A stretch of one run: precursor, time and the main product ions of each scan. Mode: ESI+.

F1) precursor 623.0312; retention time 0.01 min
269.940   35, 289.945   53, 290.927   37, 291.941   36, 331.956   91, 351.960   69, 353.958   45, 354.939   39, 393.970   199, 395.971   38, 413.977   130, 415.972   139, 416.961   39, 455.986   179, 457.982   60, 475.992   202, 477.988   392, 478.984   41, 540.005   1000, 541.010   132, 558.016   334, 559.025   56, 623.031   914

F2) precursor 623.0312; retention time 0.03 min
287.946   38, 289.943   58, 331.955   103, 351.960   81, 353.955   58, 373.965   37, 393.971   183, 413.977   115, 415.974   158, 455.987   173, 457.984   62, 475.993   193, 477.989   437, 478.992   39, 540.005   955, 541.011   118, 558.016   303, 559.020   39, 623.031   1000

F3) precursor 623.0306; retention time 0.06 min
289.946   54, 290.925   38, 331.954   88, 333.951   42, 351.960   73, 353.957   45, 393.971   173, 413.978   126, 415.974   131, 455.988   157, 457.985   51, 475.995   214, 477.990   332, 478.987   35, 540.007   1000, 541.010   96, 558.017   270, 559.018   38, 623.032   906

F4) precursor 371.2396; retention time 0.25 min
98.062   25, 118.086   504, 125.070   46, 140.070   76, 166.133   24, 167.118   107, 168.117   28, 176.068   24, 191.075   75, 194.130   476, 195.113   1000, 196.116   99, 212.139   33, 220.112   57, 237.136   61, 254.161   941, 255.165   99

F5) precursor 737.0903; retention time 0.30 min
101.061   50, 116.070   373, 117.074   43, 622.027   1000, 623.028   104, 624.028   59

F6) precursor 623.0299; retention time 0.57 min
289.942   43, 290.926   42, 331.954   91, 333.950   50, 351.959   81, 353.956   37, 393.970   198, 395.971   45, 413.976   132, 415.976   140, 455.988   195, 457.985   56, 475.994   224, 477.989   388, 478.984   47, 540.007   982, 541.008   121, 558.017   294, 559.016   42, 623.032   1000

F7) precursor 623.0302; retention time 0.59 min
269.937   42, 287.948   36, 289.944   50, 291.937   48, 331.955   90, 351.960   66, 353.958   58, 373.965   34, 393.971   204, 395.965   34, 413.977   128, 415.974   161, 455.989   188, 457.980   62, 475.993   200, 477.991   362, 478.991   40, 540.006   975, 541.006   138, 558.017   333, 559.021   42, 623.033   1000

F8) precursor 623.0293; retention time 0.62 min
269.940   44, 289.943   48, 290.929   45, 329.961   37, 331.954   81, 333.946   42, 351.962   78, 352.943   37, 353.960   50, 393.971   219, 395.967   40, 413.976   144, 415.973   149, 455.988   208, 457.984   70, 475.994   251, 477.989   418, 478.992   53, 540.006   962, 541.010   121, 558.017   381, 623.033   1000

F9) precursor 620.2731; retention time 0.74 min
204.974   27, 231.099   26, 241.078   29, 259.091   53, 289.942   53, 290.930   33, 291.938   36, 309.951   27, 329.955   35, 331.951   81, 333.950   41, 351.960   57, 352.948   30, 353.955   55, 393.973   141, 395.965   32, 413.976   87, 415.971   146, 416.962   27, 455.986   154, 457.982   57, 475.993   173, 477.988   343, 478.985   41, 540.006   1000, 541.005   66, 558.019   317, 559.017   41

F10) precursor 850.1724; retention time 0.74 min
86.096   37, 229.155   1000, 230.157   135, 231.170   203, 622.028   56

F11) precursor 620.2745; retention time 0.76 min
125.990   31, 197.127   34, 204.978   29, 259.097   39, 287.949   30, 289.943   68, 290.925   32, 291.941   39, 326.170   34, 331.954   84, 351.965   44, 353.955   33, 354.944   32, 373.965   37, 391.975   35, 393.970   192, 395.961   34, 413.977   103, 415.970   135, 455.990   129, 457.982   58, 475.992   196, 477.989   417, 478.979   51, 540.007   1000, 541.008   98, 558.017   372, 559.013   34

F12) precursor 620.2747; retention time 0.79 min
148.062   32, 187.144   27, 197.126   42, 241.084   30, 259.093   65, 269.937   43, 287.946   39, 289.943   46, 290.927   33, 326.175   35, 329.962   35, 331.951   82, 351.962   50, 353.957   38, 373.966   41, 393.970   186, 395.966   34, 413.977   137, 415.972   155, 455.988   156, 457.985   63, 475.995   189, 477.991   310, 478.990   33, 540.006   1000, 541.008   89, 558.017   307, 559.016   37

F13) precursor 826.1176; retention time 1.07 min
144.082   31, 145.069   14, 146.059   17, 159.088   13, 188.069   503, 189.073   58, 203.055   24, 205.099   204, 206.098   47, 244.132   19, 551.203   13, 622.028   1000, 623.029   143, 624.033   18

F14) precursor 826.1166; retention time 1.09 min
132.084   15, 143.122   14, 146.060   21, 159.084   20, 170.058   20, 188.071   686, 189.073   97, 203.058   14, 204.050   14, 205.099   306, 206.098   25, 244.137   28, 318.151   13, 481.974   13, 516.285   13, 622.033   1000, 623.032   239, 624.034   39

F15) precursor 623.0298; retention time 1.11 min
289.943   61, 329.955   33, 331.953   107, 351.960   95, 353.957   36, 373.966   34, 393.969   214, 395.967   35, 413.976   134, 415.972   160, 455.989   163, 457.984   71, 475.994   217, 477.991   420, 478.989   45, 540.006   952, 541.009   93, 558.017   302, 559.021   35, 623.032   1000

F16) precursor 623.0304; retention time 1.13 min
125.991   36, 287.948   41, 289.942   68, 290.930   57, 329.960   51, 331.957   115, 333.947   35, 351.961   71, 353.957   39, 393.971   218, 413.978   123, 415.973   129, 416.957   36, 455.987   192, 457.985   60, 475.994   227, 477.989   384, 478.983   52, 540.007   1000, 541.010   110, 558.017   317, 623.032   982

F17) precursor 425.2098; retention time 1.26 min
86.094   86, 127.131   31, 128.107   62, 130.051   76, 134.046   35, 147.076   391, 157.059   43, 157.132   72, 158.132   34, 159.976   29, 183.145   60, 185.126   37, 188.080   31, 199.067   44, 205.130   31, 211.144   52, 215.140   65, 217.120   96, 227.098   108, 244.131   1000, 250.049   30, 283.024   36, 295.133   34, 313.049   32, 314.170   70, 316.076   35, 357.251   37

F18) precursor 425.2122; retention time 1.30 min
84.041   46, 95.088   39, 99.055   38, 115.039   51, 128.105   52, 130.052   89, 134.043   42, 140.087   43, 147.079   304, 157.132   157, 183.149   96, 185.128   69, 187.082   36, 211.149   38, 217.126   60, 231.099   59, 236.142   38, 241.081   42, 241.144   41, 244.128   1000, 245.085   38, 245.130   86, 264.071   36, 296.155   47, 313.057   47, 314.169   57, 369.182   36, 394.910   40

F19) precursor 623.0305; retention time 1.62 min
125.991   36, 289.945   70, 291.937   35, 292.924   32, 311.949   32, 329.958   42, 331.956   84, 333.951   34, 349.968   30, 351.960   79, 353.956   55, 373.966   38, 393.971   197, 395.964   35, 413.976   154, 415.974   128, 455.989   172, 457.983   62, 475.995   197, 477.990   368, 478.993   40, 540.006   1000, 541.009   111, 558.017   338, 559.023   39, 623.032   807

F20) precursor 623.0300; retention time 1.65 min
125.990   42, 274.933   36, 289.943   64, 291.938   37, 331.952   121, 333.950   41, 351.960   99, 353.953   51, 393.970   216, 394.972   37, 395.965   63, 413.976   144, 415.972   165, 416.973   35, 455.987   226, 457.983   74, 475.993   216, 477.988   421, 478.987   62, 540.005   941, 541.007   107, 558.015   347, 623.032   1000

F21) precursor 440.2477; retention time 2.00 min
84.082   45, 102.054   33, 110.070   57, 116.070   62, 130.050   39, 130.084   38, 141.101   32, 147.077   252, 167.082   36, 169.133   70, 173.129   125, 185.092   31, 192.034   32, 195.113   106, 199.103   29, 201.127   39, 213.125   68, 214.122   29, 227.102   149, 229.154   82, 230.110   50, 231.098   28, 244.130   1000, 245.127   131, 246.135   30, 247.112   36, 261.127   32, 333.059   42

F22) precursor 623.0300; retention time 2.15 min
289.944   69, 291.941   39, 331.955   74, 333.947   42, 351.959   68, 353.956   49, 393.972   208, 413.978   118, 415.972   150, 455.986   157, 457.982   66, 475.994   189, 477.988   414, 478.986   56, 540.006   1000, 541.011   136, 558.017   304, 559.020   41, 623.032   956

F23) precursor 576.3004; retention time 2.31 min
126.058   154, 167.120   87, 196.115   73, 204.101   70, 217.125   565, 218.121   92, 221.104   71, 227.100   76, 235.121   121, 244.131   229, 245.130   451, 246.142   100, 266.121   220, 314.171   1000, 315.179   297, 331.165   225, 333.084   92, 339.193   112, 340.193   94, 363.175   129, 428.207   186, 429.242   84, 468.245   76, 484.274   74, 524.300   93, 545.331   77, 573.320   88, 576.298   255

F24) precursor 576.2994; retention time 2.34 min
110.071   53, 120.080   41, 201.131   35, 203.106   53, 213.123   71, 217.121   237, 218.136   37, 226.116   33, 227.065   33, 245.086   34, 245.132   62, 266.125   130, 267.124   63, 314.171   1000, 315.175   258, 316.173   47, 331.161   55, 350.204   30, 351.199   33, 363.171   93, 364.185   34, 428.208   168, 468.251   34, 500.234   39, 524.310   47, 573.311   73, 574.282   32, 576.298   71

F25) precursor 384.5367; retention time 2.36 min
84.043   123, 101.071   281, 110.071   960, 155.092   536, 156.096   120, 166.060   73, 169.132   104, 183.150   683, 189.124   107, 197.127   160, 199.109   261, 207.124   222, 211.145   308, 217.118   450, 235.120   291, 248.113   108, 249.097   323, 252.142   90, 259.136   98, 266.124   1000, 267.128   169, 286.175   417, 296.163   133, 315.149   98, 328.142   79, 345.168   144, 363.178   454, 364.181   110

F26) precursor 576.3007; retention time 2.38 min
110.070   49, 155.094   29, 183.150   52, 203.106   21, 217.121   259, 218.122   29, 235.119   52, 236.116   22, 245.128   50, 249.094   26, 266.124   114, 267.132   29, 296.159   56, 314.170   1000, 315.175   154, 316.177   22, 331.161   57, 363.180   94, 363.677   24, 419.720   19, 428.214   59, 500.234   45, 501.231   20, 524.302   22, 545.315   26, 573.316   84, 574.314   31, 576.292   101

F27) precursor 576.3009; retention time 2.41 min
110.071   38, 155.092   47, 195.115   34, 211.144   28, 213.119   41, 215.138   42, 217.119   322, 226.119   34, 235.118   53, 245.129   101, 246.132   30, 249.096   76, 266.122   151, 267.130   30, 296.151   26, 314.170   1000, 315.175   149, 331.158   69, 339.199   28, 350.133   33, 363.175   145, 420.217   31, 428.213   71, 429.211   36, 500.230   38, 573.314   81, 574.319   26, 576.299   78

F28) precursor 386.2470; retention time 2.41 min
84.046   74, 84.081   42, 93.045   61, 110.072   1000, 111.076   63, 114.093   45, 155.092   367, 166.061   55, 176.081   42, 183.149   399, 189.122   75, 191.084   68, 197.128   44, 199.101   47, 207.125   130, 208.112   68, 211.140   62, 217.119   98, 221.104   60, 235.117   158, 249.097   204, 252.143   62, 266.126   346, 286.174   102, 300.145   80, 317.173   45, 328.139   71, 363.180   84

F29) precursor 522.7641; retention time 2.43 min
86.096   129, 129.104   113, 130.051   83, 131.121   132, 148.060   277, 157.096   138, 167.080   58, 185.093   333, 187.111   48, 217.080   95, 225.122   62, 235.094   516, 239.152   76, 240.136   81, 242.150   247, 245.078   84, 257.160   58, 258.143   76, 314.137   109, 332.145   1000, 333.150   153, 344.145   68, 355.167   86, 373.170   58, 444.241   69, 472.242   272, 484.204   72, 522.760   71

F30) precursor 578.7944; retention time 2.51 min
155.094   41, 199.102   43, 201.128   48, 217.119   1000, 218.123   129, 226.118   125, 227.111   66, 235.123   44, 244.130   41, 245.131   133, 266.129   94, 314.174   446, 315.173   45, 326.192   62, 337.159   46, 350.136   61, 376.193   41, 377.199   46, 428.220   81, 430.216   54, 431.235   42, 469.207   52, 562.265   44, 575.282   54, 576.293   94, 576.343   45, 577.264   86, 578.799   96

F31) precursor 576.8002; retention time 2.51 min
120.050   42, 120.083   67, 129.103   56, 130.046   56, 171.116   63, 199.108   49, 203.101   64, 217.120   1000, 218.119   48, 226.117   141, 244.130   61, 245.129   262, 266.122   51, 314.171   388, 315.172   91, 323.165   45, 326.182   48, 331.161   176, 332.158   52, 337.153   64, 342.185   48, 348.184   56, 350.134   51, 376.191   49, 428.214   172, 429.208   95, 573.304   66, 575.285   262

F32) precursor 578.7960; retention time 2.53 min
110.074   35, 155.091   39, 175.112   32, 183.150   31, 197.132   73, 203.100   37, 217.118   1000, 218.120   169, 226.118   42, 227.114   46, 229.159   39, 231.101   31, 243.147   38, 245.133   43, 266.127   42, 312.158   43, 314.169   309, 315.169   63, 354.178   40, 377.192   32, 428.206   30, 429.222   56, 430.224   37, 573.306   39, 575.275   38, 576.296   57, 577.289   50, 578.797   108

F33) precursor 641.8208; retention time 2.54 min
104.052   104, 147.076   109, 201.125   60, 217.120   240, 244.128   90, 260.143   59, 269.107   90, 300.156   79, 310.183   73, 314.171   1000, 315.180   200, 316.148   61, 332.149   113, 337.143   86, 351.221   77, 385.145   85, 392.226   58, 397.167   65, 405.256   63, 456.242   92, 466.150   64, 534.779   58, 570.300   73, 577.264   68, 593.274   61, 603.277   62, 608.326   58, 641.828   147

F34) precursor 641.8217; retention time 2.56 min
147.080   67, 181.088   56, 182.048   52, 183.148   52, 194.104   54, 195.123   57, 199.104   56, 203.105   76, 204.081   63, 217.120   292, 228.117   53, 235.119   60, 244.094   62, 259.082   52, 269.111   153, 314.172   1000, 315.179   80, 326.164   51, 332.139   57, 333.150   51, 356.117   59, 410.133   65, 494.233   58, 524.306   60, 575.355   55, 621.263   57, 639.337   92, 641.821   126

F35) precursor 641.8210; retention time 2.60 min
102.052   25, 104.049   20, 183.091   26, 183.156   27, 195.112   64, 217.120   123, 218.124   62, 244.130   21, 252.081   32, 266.117   24, 269.105   150, 270.105   27, 285.092   21, 294.119   24, 296.152   26, 314.169   1000, 315.170   87, 332.150   40, 339.197   25, 364.160   22, 391.170   37, 392.154   20, 397.165   86, 398.160   31, 472.237   29, 524.320   21, 573.310   43, 641.824   49

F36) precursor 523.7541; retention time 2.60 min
129.103   77, 133.059   147, 170.088   32, 171.997   29, 198.091   31, 199.108   66, 200.102   33, 201.087   30, 203.095   31, 209.094   34, 211.146   42, 213.121   49, 217.119   1000, 218.121   123, 226.120   82, 227.114   31, 231.096   36, 244.095   65, 244.134   129, 245.107   70, 258.110   35, 314.173   356, 315.173   64, 352.072   30, 427.261   34, 429.212   43, 487.225   33, 490.286   71

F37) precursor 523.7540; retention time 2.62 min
86.098   35, 129.101   71, 133.060   133, 147.080   30, 171.113   30, 173.128   34, 197.163   31, 199.070   34, 199.106   84, 201.121   98, 210.087   30, 211.145   47, 213.125   38, 217.120   1000, 218.123   113, 227.110   28, 229.116   92, 231.097   38, 235.122   35, 241.088   40, 244.090   84, 244.127   89, 245.114   212, 314.173   209, 315.177   31, 443.212   30, 474.216   35, 490.292   56

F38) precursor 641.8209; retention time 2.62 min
129.067   33, 175.081   29, 201.119   33, 212.108   29, 217.118   171, 226.122   36, 244.131   115, 252.169   34, 262.104   48, 266.119   61, 269.107   119, 296.164   35, 314.171   1000, 315.178   155, 316.180   37, 332.124   31, 332.151   34, 339.238   28, 363.178   53, 364.200   43, 397.168   39, 524.312   42, 546.317   31, 573.304   36, 595.767   36, 631.276   39, 640.319   42, 641.823   104

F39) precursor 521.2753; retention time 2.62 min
84.081   56, 86.094   66, 102.054   39, 129.105   136, 133.059   76, 199.108   116, 201.124   240, 217.081   55, 217.118   1000, 218.125   106, 226.117   37, 227.117   38, 229.118   243, 230.126   47, 230.151   39, 231.099   40, 242.185   55, 244.095   93, 244.128   61, 245.113   370, 246.116   103, 314.173   88, 344.177   43, 358.169   51, 443.224   40, 444.207   43, 452.169   37, 490.284   53

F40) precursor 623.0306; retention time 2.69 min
289.941   48, 329.962   35, 331.954   82, 351.959   49, 353.955   50, 373.966   37, 393.968   148, 395.968   36, 413.973   86, 415.970   114, 455.988   123, 457.983   52, 475.994   139, 477.989   301, 478.989   55, 540.005   795, 541.011   92, 558.017   221, 623.032   1000

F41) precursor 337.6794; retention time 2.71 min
70.064   26, 84.043   58, 100.076   53, 110.074   40, 116.073   94, 120.080   36, 126.054   43, 130.050   216, 136.076   321, 143.118   548, 144.123   54, 147.076   521, 147.113   39, 148.078   37, 169.093   35, 171.114   40, 195.118   26, 198.128   38, 227.102   298, 233.128   380, 234.133   94, 244.130   1000, 244.167   42, 245.130   75, 246.132   56, 261.123   134, 262.131   28, 268.163   47

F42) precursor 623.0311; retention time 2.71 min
289.943   38, 311.948   39, 331.954   57, 393.968   117, 413.976   58, 415.974   107, 455.989   117, 457.991   59, 475.995   127, 477.989   297, 478.985   35, 540.007   660, 541.012   98, 558.016   210, 559.021   36, 623.031   1000

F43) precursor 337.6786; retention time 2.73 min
84.043   48, 100.072   23, 101.072   21, 107.048   19, 110.073   20, 115.085   34, 129.102   16, 130.049   236, 131.050   21, 136.074   237, 137.074   26, 141.103   18, 143.118   545, 144.120   65, 147.076   540, 148.079   62, 162.092   18, 169.097   19, 171.113   68, 198.122   18, 227.102   171, 228.105   22, 233.128   428, 234.130   87, 244.130   1000, 245.133   133, 261.123   183, 262.125   18

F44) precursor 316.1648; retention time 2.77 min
84.042   40, 86.098   47, 112.086   112, 120.080   148, 129.102   213, 130.051   89, 139.085   34, 147.078   37, 157.110   58, 175.118   68, 183.127   196, 185.098   66, 186.123   38, 195.077   66, 200.151   253, 201.153   43, 213.086   186, 222.122   51, 227.113   79, 231.151   43, 240.133   157, 255.110   118, 258.158   57, 268.141   36, 272.136   1000, 273.135   64, 304.164   42, 309.188   51

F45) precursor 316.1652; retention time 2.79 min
84.041   49, 104.053   57, 112.086   111, 120.080   90, 129.102   243, 130.049   103, 140.080   72, 153.047   99, 157.110   58, 174.134   41, 175.122   52, 183.124   122, 186.130   42, 195.076   84, 200.151   201, 201.153   42, 213.086   247, 222.122   63, 227.114   149, 229.160   44, 240.133   79, 241.135   76, 255.107   121, 258.158   78, 272.136   1000, 273.137   140, 304.165   78, 309.190   45

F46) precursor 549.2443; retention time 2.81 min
101.070   69, 129.064   31, 147.077   52, 183.147   103, 211.144   159, 213.086   41, 215.138   31, 217.087   34, 229.155   730, 230.156   123, 241.083   151, 243.110   32, 244.095   68, 244.129   1000, 258.110   86, 310.214   48, 343.195   60, 355.129   57, 369.142   134, 372.153   51, 373.134   35, 386.165   31, 440.253   31, 466.163   32, 475.250   33, 483.179   47, 501.194   72, 547.247   106

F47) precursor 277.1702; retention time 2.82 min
84.044   209, 86.094   94, 92.049   230, 108.044   248, 115.086   78, 124.086   330, 126.055   82, 130.049   264, 137.071   54, 147.077   242, 151.123   70, 156.011   262, 169.134   389, 183.149   572, 184.150   127, 186.033   126, 194.142   51, 197.130   130, 198.128   61, 204.042   568, 205.044   49, 211.145   1000, 212.150   110, 213.111   127, 227.102   249, 228.112   52, 244.126   208, 264.205   133

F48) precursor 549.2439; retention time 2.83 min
147.076   65, 183.148   89, 197.127   33, 211.145   143, 213.085   59, 215.138   65, 229.154   495, 230.158   100, 241.083   75, 243.110   24, 244.097   35, 244.129   1000, 258.107   49, 261.123   36, 310.208   48, 343.195   44, 355.124   47, 369.140   107, 372.147   27, 373.136   31, 386.167   25, 438.165   26, 440.255   24, 463.256   45, 475.266   28, 483.182   31, 493.273   29, 501.197   28

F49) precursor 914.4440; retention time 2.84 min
147.077   48, 183.143   50, 204.109   89, 213.165   44, 230.107   56, 244.132   78, 344.144   44, 345.179   62, 355.156   91, 375.179   46, 387.188   54, 402.043   42, 438.199   54, 456.219   74, 457.250   46, 553.326   66, 554.337   47, 568.250   43, 585.258   249, 586.274   60, 670.337   81, 680.339   97, 698.332   762, 699.329   293, 700.360   62, 702.359   48, 735.384   46, 914.448   1000

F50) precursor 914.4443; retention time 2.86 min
115.087   62, 197.125   56, 217.116   138, 244.130   103, 262.104   58, 263.143   55, 314.172   54, 326.209   68, 344.173   81, 355.167   58, 400.171   54, 456.214   84, 468.264   56, 474.220   59, 484.168   61, 501.269   73, 553.339   76, 554.331   59, 573.321   67, 585.246   105, 586.247   78, 592.225   54, 670.345   66, 698.331   279, 699.339   185, 784.428   55, 849.108   65, 914.446   1000

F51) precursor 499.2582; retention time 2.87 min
110.070   41, 167.120   43, 183.151   33, 191.081   66, 195.112   89, 199.107   81, 200.108   36, 209.090   79, 213.125   34, 217.118   956, 218.121   103, 227.108   31, 261.122   32, 266.122   115, 296.160   127, 314.171   1000, 315.174   151, 328.677   31, 339.201   36, 345.165   35, 346.153   193, 347.150   40, 363.175   194, 364.182   31, 446.215   161, 474.207   802, 475.213   238, 476.215   59

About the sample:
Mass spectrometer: maXis
Run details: time: 1 h; treatment: Phenalanocholic acid; setting: bioreactor
Title: Bile Acid Bioreactor Samples
